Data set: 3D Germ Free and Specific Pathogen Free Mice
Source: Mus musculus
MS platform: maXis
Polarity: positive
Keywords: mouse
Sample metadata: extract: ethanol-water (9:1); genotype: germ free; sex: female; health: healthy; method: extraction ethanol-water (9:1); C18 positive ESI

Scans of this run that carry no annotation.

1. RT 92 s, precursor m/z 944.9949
tall, over 40% at m/z 944.998, 700.333, 746.657, 769.484, 267.109, 790.569, 701.469.
medium, 10 to 40% at m/z 318.247, 866.015, 541.861, 474.776, 768.757, 754.668, 842.180, 774.582, 807.793.

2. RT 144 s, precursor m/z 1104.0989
tall, over 40% at m/z 183.102.
medium, 10 to 40% at m/z 184.105, 181.090, 185.043.
short, up to 10% at m/z 84.048, 719.772, 602.723, 937.142, 943.980, 751.657, 650.742, 751.744, 846.587, 622.020, 1052.914, 960.495, 780.791, 848.068.

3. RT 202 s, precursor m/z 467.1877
tall, over 40% at m/z 467.186.
medium, 10 to 40% at m/z 449.182, 263.999, 267.163, 269.039, 437.159, 380.835, 184.071, 281.195, 435.203, 464.296, 251.094, 281.141, 318.087, 356.188, 265.154, 365.043, 366.278.

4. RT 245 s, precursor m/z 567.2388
tall, over 40% at m/z 181.053.
medium, 10 to 40% at m/z 149.100, 151.078, 81.077, 146.118, 416.106, 267.051, 179.078, 150.111, 309.052, 416.029, 149.173, 233.077, 98.990, 263.064, 78.882, 235.997, 136.089.

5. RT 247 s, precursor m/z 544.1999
tall, over 40% at m/z 181.053.
medium, 10 to 40% at m/z 153.064, 182.057, 325.094, 225.124, 250.074, 185.081, 195.097, 337.177, 303.040, 307.004, 210.158, 335.127, 109.079, 125.060, 138.035, 355.086, 186.094.

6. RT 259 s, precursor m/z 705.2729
tall, over 40% at m/z 181.053.
medium, 10 to 40% at m/z 182.055, 343.101, 325.085, 613.330, 219.099, 327.153, 334.997, 200.073, 142.954, 345.105, 269.016, 389.184, 133.865, 122.003, 451.109, 204.151, 137.064.

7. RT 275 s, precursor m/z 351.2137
tall, over 40% at m/z 351.212.
medium, 10 to 40% at m/z 140.074, 257.047, 136.082, 328.164, 219.086, 273.124, 173.130, 185.089.
short, up to 10% at m/z 112.903, 333.209, 147.083, 159.117, 187.017, 263.160, 156.021, 203.073, 207.072.

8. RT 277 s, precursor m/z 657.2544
tall, over 40% at m/z 181.051.
medium, 10 to 40% at m/z 343.102, 182.054, 149.071, 415.128, 128.065, 199.060, 328.275, 400.176, 183.066, 537.295, 260.109, 148.119, 283.078, 338.104, 195.102, 481.914, 132.050.

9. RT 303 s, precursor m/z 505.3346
tall, over 40% at m/z 505.332.
medium, 10 to 40% at m/z 269.111, 109.034, 251.153, 232.966, 179.113, 189.091, 173.135, 309.143, 349.199, 199.090, 143.999, 259.062, 113.066, 295.123, 416.029, 200.967, 176.046.

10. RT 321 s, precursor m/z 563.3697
tall, over 40% at m/z 563.372.
medium, 10 to 40% at m/z 543.325, 561.335, 320.158, 391.050.
short, up to 10% at m/z 460.538, 137.067, 329.162, 249.123, 373.181, 295.211, 357.186, 249.085, 416.970, 203.073, 331.163, 201.131, 406.102.

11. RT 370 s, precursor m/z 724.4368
tall, over 40% at m/z 437.188.
medium, 10 to 40% at m/z 438.195, 453.162, 454.141, 491.205, 459.102, 336.210, 401.274.
short, up to 10% at m/z 126.105, 533.335, 395.252, 381.231, 409.285, 431.872, 407.044, 514.756, 518.705, 663.358.

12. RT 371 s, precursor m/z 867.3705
tall, over 40% at m/z 453.166.
medium, 10 to 40% at m/z 454.171, 455.171, 437.188.
short, up to 10% at m/z 438.194, 221.148, 335.955, 399.182, 411.174, 352.140, 455.319, 320.168, 372.272, 438.257, 453.290, 461.307, 437.766, 729.033.

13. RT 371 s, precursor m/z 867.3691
tall, over 40% at m/z 453.167.
medium, 10 to 40% at m/z 454.171, 455.168.
short, up to 10% at m/z 437.189, 456.178, 367.264, 242.039, 810.212, 438.208, 233.151, 481.255, 149.095, 439.210, 452.921, 453.099, 99.030, 371.306, 610.276.

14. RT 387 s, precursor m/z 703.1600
tall, over 40% at m/z 407.055.
medium, 10 to 40% at m/z 409.055, 389.042, 337.098, 408.065, 391.046, 390.047, 406.924, 410.057, 399.083, 245.185, 669.253, 391.149, 221.156, 701.396, 323.195, 273.143, 215.023.

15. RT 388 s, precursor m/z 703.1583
tall, over 40% at m/z 407.055.
medium, 10 to 40% at m/z 389.046, 408.062, 409.053, 391.041.
short, up to 10% at m/z 390.048, 410.050, 285.064, 184.073, 425.059, 267.056, 213.117, 303.095, 149.092, 335.259, 167.109, 331.141, 241.165.

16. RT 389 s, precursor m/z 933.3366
tall, over 40% at m/z 619.225, 620.227.
medium, 10 to 40% at m/z 621.227, 637.233, 337.104, 638.240, 142.050, 239.125, 624.263, 161.003, 305.133, 483.150, 611.013, 355.213, 669.222.
short, up to 10% at m/z 470.967, 478.882, 550.227.

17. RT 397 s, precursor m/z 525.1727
tall, over 40% at m/z 525.173.
medium, 10 to 40% at m/z 149.064, 215.150, 289.140, 378.225, 249.926, 107.092, 404.130, 397.175, 439.011.
short, up to 10% at m/z 323.775, 373.066, 110.112, 210.092, 123.050, 207.141, 283.185, 147.129.

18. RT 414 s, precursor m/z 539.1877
tall, over 40% at m/z 539.186.
medium, 10 to 40% at m/z 537.396, 425.217, 191.028, 123.085, 382.944, 146.098, 367.180, 348.114.
short, up to 10% at m/z 93.074, 139.120, 385.223, 163.113, 83.061, 149.061, 241.140, 164.931, 342.659.

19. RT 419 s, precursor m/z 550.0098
tall, over 40% at m/z 133.093, 177.115, 102.074.
medium, 10 to 40% at m/z 121.071, 144.079, 291.237, 166.094, 289.198, 188.108, 292.229, 542.042, 204.107, 548.375, 540.539, 496.258, 165.094, 355.224, 451.233.

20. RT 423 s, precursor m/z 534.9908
tall, over 40% at m/z 166.094, 143.021, 329.213, 144.083, 168.130, 87.052, 188.117, 227.198, 166.174, 243.154, 193.125, 210.121, 115.029, 235.125, 347.223, 324.931, 178.119, 193.172.

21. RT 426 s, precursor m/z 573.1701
tall, over 40% at m/z 573.171.
medium, 10 to 40% at m/z 125.102, 149.062.
short, up to 10% at m/z 227.123, 361.066, 283.265, 266.125, 331.235, 381.089, 571.317, 365.252, 201.165, 189.022, 271.028, 227.063, 388.241, 365.396, 80.066.

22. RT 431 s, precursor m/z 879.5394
tall, over 40% at m/z 365.135.
medium, 10 to 40% at m/z 537.390, 366.138, 538.395, 367.139, 537.244, 177.115.
short, up to 10% at m/z 639.357, 395.185, 365.069, 488.412, 366.301, 309.157, 367.223, 447.889, 109.111, 538.359, 125.067.

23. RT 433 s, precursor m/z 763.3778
tall, over 40% at m/z 421.231, 365.135.
medium, 10 to 40% at m/z 422.235, 184.081, 421.294, 321.141, 419.259, 366.142, 436.086, 505.361, 483.357, 423.237, 213.178, 306.921.
short, up to 10% at m/z 424.239, 423.297, 270.126, 483.399.

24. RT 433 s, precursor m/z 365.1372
tall, over 40% at m/z 365.134.
medium, 10 to 40% at m/z 105.041.
short, up to 10% at m/z 243.097, 109.109, 169.827, 215.025, 338.170, 178.999, 107.046, 105.079, 106.046, 279.188, 276.792, 174.118, 150.987, 159.117, 123.123, 125.102.

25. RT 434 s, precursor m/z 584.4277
tall, over 40% at m/z 242.285.
medium, 10 to 40% at m/z 243.289, 244.293, 582.353, 291.294, 98.953, 365.138, 105.045, 371.156, 169.069, 291.232.
short, up to 10% at m/z 135.122, 371.237, 399.222, 213.009, 359.207, 109.109, 248.214.

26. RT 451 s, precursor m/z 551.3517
tall, over 40% at m/z 551.358.
medium, 10 to 40% at m/z 377.198, 175.226, 331.221, 287.142, 178.117, 302.151, 445.045, 412.085, 164.936, 193.012, 425.202, 191.138, 465.249, 284.156, 371.161, 382.132, 293.081.

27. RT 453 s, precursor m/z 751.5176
tall, over 40% at m/z 751.516.
medium, 10 to 40% at m/z 183.214, 749.441, 577.517, 708.061, 127.060, 164.933, 246.095, 293.132, 322.674, 415.182.
short, up to 10% at m/z 301.133, 374.765, 590.348, 265.076, 537.385, 227.141, 365.142.

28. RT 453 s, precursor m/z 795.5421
tall, over 40% at m/z 795.538.
medium, 10 to 40% at m/z 227.126, 537.400, 240.832, 258.851, 493.972, 789.425, 697.101, 432.203, 552.627, 153.094, 261.152, 394.304, 415.283, 184.074, 341.193, 509.749, 595.435.

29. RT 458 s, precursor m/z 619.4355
tall, over 40% at m/z 619.436.
medium, 10 to 40% at m/z 320.222, 124.086.
short, up to 10% at m/z 155.088, 335.190, 78.006, 601.367, 317.237, 385.208, 293.197, 181.092, 333.090, 348.294, 583.058, 319.227, 502.290, 616.164, 159.117.

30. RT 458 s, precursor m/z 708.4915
tall, over 40% at m/z 708.497.
medium, 10 to 40% at m/z 241.156, 368.050, 333.184, 135.055, 512.908, 433.286, 455.158, 137.139, 393.219, 347.189, 107.094, 596.973, 401.226, 404.734, 567.316, 320.232, 251.131.

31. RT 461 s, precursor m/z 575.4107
tall, over 40% at m/z 575.411.
medium, 10 to 40% at m/z 321.239.
short, up to 10% at m/z 143.092, 572.090, 203.127, 343.226, 149.132, 135.094, 420.248, 147.085, 230.144, 283.095, 335.755, 295.095, 477.274, 532.110, 280.209, 192.112.

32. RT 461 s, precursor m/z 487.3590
tall, over 40% at m/z 487.358.
medium, 10 to 40% at m/z 164.923, 235.000.
short, up to 10% at m/z 138.063, 431.190, 277.235, 309.206, 452.122, 423.318, 366.990, 449.919, 97.109, 327.196, 370.181, 127.116, 297.131, 283.252, 295.119.

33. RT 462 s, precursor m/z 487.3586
tall, over 40% at m/z 487.357.
medium, 10 to 40% at m/z 485.341, 123.125, 271.169, 91.064, 99.125, 468.309.
short, up to 10% at m/z 170.097, 187.022, 339.026, 95.090, 190.957, 302.151, 153.095, 245.154, 181.106, 293.176, 309.141.

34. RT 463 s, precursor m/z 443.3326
tall, over 40% at m/z 443.333.
medium, 10 to 40% at m/z 95.055.
short, up to 10% at m/z 371.218, 210.995, 245.039, 275.108, 166.092, 243.070, 367.184, 209.131, 384.810, 297.233, 399.242, 163.149, 341.251, 142.941, 224.265, 333.195.

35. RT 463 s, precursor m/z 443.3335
tall, over 40% at m/z 443.335.
medium, 10 to 40% at m/z 339.229, 233.127, 141.075, 271.012, 107.094, 272.280.
short, up to 10% at m/z 273.183, 441.346, 441.279, 124.940, 215.185, 370.211, 252.103, 271.824, 269.254, 341.189, 95.094.

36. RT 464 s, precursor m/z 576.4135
tall, over 40% at m/z 576.416.
medium, 10 to 40% at m/z 465.220.
short, up to 10% at m/z 317.209, 574.388, 149.066, 336.119, 550.124, 479.800, 532.339, 211.070, 321.241, 322.242, 574.612, 574.345, 431.178, 267.174, 278.213, 508.259.

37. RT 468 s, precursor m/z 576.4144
tall, over 40% at m/z 576.414.
medium, 10 to 40% at m/z 266.184, 105.045, 378.360, 558.939.
short, up to 10% at m/z 231.760, 163.088, 143.020, 261.114, 369.134, 279.049, 355.280, 97.107, 339.059, 442.119, 101.000, 229.075, 331.268.

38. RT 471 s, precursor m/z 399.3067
tall, over 40% at m/z 399.306.
medium, 10 to 40% at m/z 193.045, 118.922, 139.017, 313.154.
short, up to 10% at m/z 379.308, 213.108, 118.944, 145.102, 296.299, 109.111, 148.177, 127.080, 230.195, 374.434, 97.109, 332.934, 195.138.

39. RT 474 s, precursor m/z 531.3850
tall, over 40% at m/z 531.386.
short, up to 10% at m/z 143.019, 161.028, 132.826, 291.232, 251.027, 311.261, 244.896, 364.288, 115.025, 529.396, 127.086, 273.219, 255.002, 95.053, 196.989, 243.290, 421.982.

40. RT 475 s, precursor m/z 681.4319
tall, over 40% at m/z 681.433.
medium, 10 to 40% at m/z 325.199, 379.232, 445.237.
short, up to 10% at m/z 493.328, 537.396, 224.075, 617.067, 419.686, 357.186, 181.132, 237.184, 379.273, 548.024, 342.847, 325.253, 664.449, 677.392.

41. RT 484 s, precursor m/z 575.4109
tall, over 40% at m/z 575.410.
medium, 10 to 40% at m/z 515.242, 296.881, 203.059, 430.939, 215.103, 501.257, 224.885, 347.248, 483.854, 293.203, 331.177, 573.310, 187.117, 242.952, 262.909.
short, up to 10% at m/z 203.178, 307.258.

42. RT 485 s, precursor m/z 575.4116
tall, over 40% at m/z 575.411.
medium, 10 to 40% at m/z 573.353, 345.240, 135.117.
short, up to 10% at m/z 365.940, 221.142, 311.254, 318.169, 89.072, 289.214, 502.419, 263.057, 201.041, 253.111, 282.837, 185.084, 219.062, 385.220.

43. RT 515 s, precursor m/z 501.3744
tall, over 40% at m/z 501.377.
medium, 10 to 40% at m/z 294.096, 265.144, 333.231, 365.309, 243.082.
short, up to 10% at m/z 123.045, 297.151, 418.823, 241.155, 415.311, 288.974, 305.234, 289.170, 453.226, 284.263, 313.274, 406.455.

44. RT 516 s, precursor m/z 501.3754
tall, over 40% at m/z 501.378.
medium, 10 to 40% at m/z 439.326, 169.108, 273.169, 331.133, 385.203.
short, up to 10% at m/z 302.157, 499.384, 363.139, 424.312, 486.353, 498.435, 169.020, 363.294, 233.117, 380.741, 242.989, 423.215.

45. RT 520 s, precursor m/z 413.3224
tall, over 40% at m/z 413.323.
medium, 10 to 40% at m/z 108.095, 160.111, 121.104, 189.020, 273.172.
short, up to 10% at m/z 165.094, 361.304, 96.093, 147.131, 371.248, 290.175, 119.098, 111.046, 184.054, 120.986, 211.113, 342.151.

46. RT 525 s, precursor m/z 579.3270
tall, over 40% at m/z 262.995, 180.992.
medium, 10 to 40% at m/z 235.001, 293.114, 264.002, 319.064, 577.402, 244.986, 199.009, 95.114, 449.212, 281.019, 403.191, 334.284, 577.532, 291.083, 326.279, 376.128.

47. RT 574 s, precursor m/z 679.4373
tall, over 40% at m/z 679.435.
medium, 10 to 40% at m/z 677.416, 284.806, 491.324, 302.856, 631.421, 495.254, 209.075, 85.070, 80.956, 382.334, 676.518, 186.892, 383.209, 125.100.
short, up to 10% at m/z 633.450, 506.345, 353.294.

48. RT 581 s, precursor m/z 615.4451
tall, over 40% at m/z 615.444.
medium, 10 to 40% at m/z 254.215, 124.095, 200.861, 612.902, 387.259, 332.974, 109.107, 164.921, 195.100, 293.139, 606.277, 345.015, 363.367, 488.460, 571.410, 247.200, 253.120.

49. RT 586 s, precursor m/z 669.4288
tall, over 40% at m/z 669.426.
medium, 10 to 40% at m/z 200.125, 229.141, 203.138, 261.172, 87.051, 666.459, 145.090, 449.324, 400.327, 667.407, 204.935, 661.398, 412.246, 581.413, 447.291, 258.157, 369.298.

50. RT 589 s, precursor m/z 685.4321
tall, over 40% at m/z 685.430.
medium, 10 to 40% at m/z 399.098, 265.160, 133.098, 408.987, 672.306, 139.118, 683.433, 309.157, 497.348, 125.104, 179.068, 240.113, 372.168, 447.316, 335.190, 221.139, 112.125.

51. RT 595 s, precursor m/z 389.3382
tall, over 40% at m/z 149.028.
medium, 10 to 40% at m/z 387.193, 341.194, 150.029, 98.895, 327.969, 121.038, 342.191, 138.916, 107.087, 150.109, 351.174, 100.119, 247.094, 184.892.
short, up to 10% at m/z 175.116, 105.073, 343.244.

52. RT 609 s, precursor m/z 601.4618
tall, over 40% at m/z 601.463.
medium, 10 to 40% at m/z 286.997, 89.074, 341.200, 401.226, 380.796, 208.915, 69.034, 267.174, 371.237, 343.244, 198.082, 342.350, 540.437, 263.102, 533.036, 412.351.
short, up to 10% at m/z 447.418.

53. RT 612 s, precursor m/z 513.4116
tall, over 40% at m/z 513.410.
medium, 10 to 40% at m/z 283.262, 267.210, 189.017, 291.803, 399.170.
short, up to 10% at m/z 323.224, 363.787, 456.159, 343.211, 381.807, 210.049, 489.805, 395.240, 205.015, 215.094, 469.343, 142.944.

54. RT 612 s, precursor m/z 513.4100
tall, over 40% at m/z 513.412.
short, up to 10% at m/z 207.138, 178.135, 331.141, 135.013, 334.812, 326.807, 282.165, 217.049, 209.125, 470.342, 205.126, 217.081, 359.210, 344.232, 349.266, 339.022, 458.417.

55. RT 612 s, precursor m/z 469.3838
tall, over 40% at m/z 469.383.
medium, 10 to 40% at m/z 172.120, 256.977, 165.130, 241.134, 315.307, 81.079, 195.216, 332.187, 466.541, 197.081, 275.161.
short, up to 10% at m/z 317.078, 168.142, 284.809, 456.227, 467.183, 191.028.

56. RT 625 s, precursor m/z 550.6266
tall, over 40% at m/z 550.624.
medium, 10 to 40% at m/z 120.061, 547.377, 98.108, 327.199, 468.770.
short, up to 10% at m/z 226.952, 530.836, 174.995, 117.093, 255.154, 367.249, 179.185, 118.096, 217.040, 417.225, 459.430, 548.601.

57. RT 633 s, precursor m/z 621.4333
tall, over 40% at m/z 619.362.
medium, 10 to 40% at m/z 619.441, 255.297, 190.911, 234.074, 316.140, 219.219, 455.187, 183.112, 572.489, 255.116, 263.125, 282.323, 451.180, 619.541, 123.120, 315.162, 556.202.

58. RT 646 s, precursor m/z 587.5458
tall, over 40% at m/z 587.541.
medium, 10 to 40% at m/z 585.476, 247.234, 269.156, 123.046, 287.125, 93.079, 352.819, 479.987, 371.160, 448.339, 361.032, 420.211, 539.467, 87.054, 342.173, 505.002, 427.310.

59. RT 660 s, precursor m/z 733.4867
tall, over 40% at m/z 733.485.
medium, 10 to 40% at m/z 177.126, 731.507, 264.179, 99.087, 117.096, 233.175, 730.516, 88.056, 184.076, 302.203, 157.124, 195.803, 249.066, 369.252, 731.339, 186.121, 233.081.

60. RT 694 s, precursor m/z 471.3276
tall, over 40% at m/z 471.327.
medium, 10 to 40% at m/z 184.892, 203.068, 190.993, 299.205, 140.076, 343.220, 288.185, 338.255, 145.101, 315.153, 167.106, 189.242, 301.144, 315.188, 357.330, 130.975, 325.172.
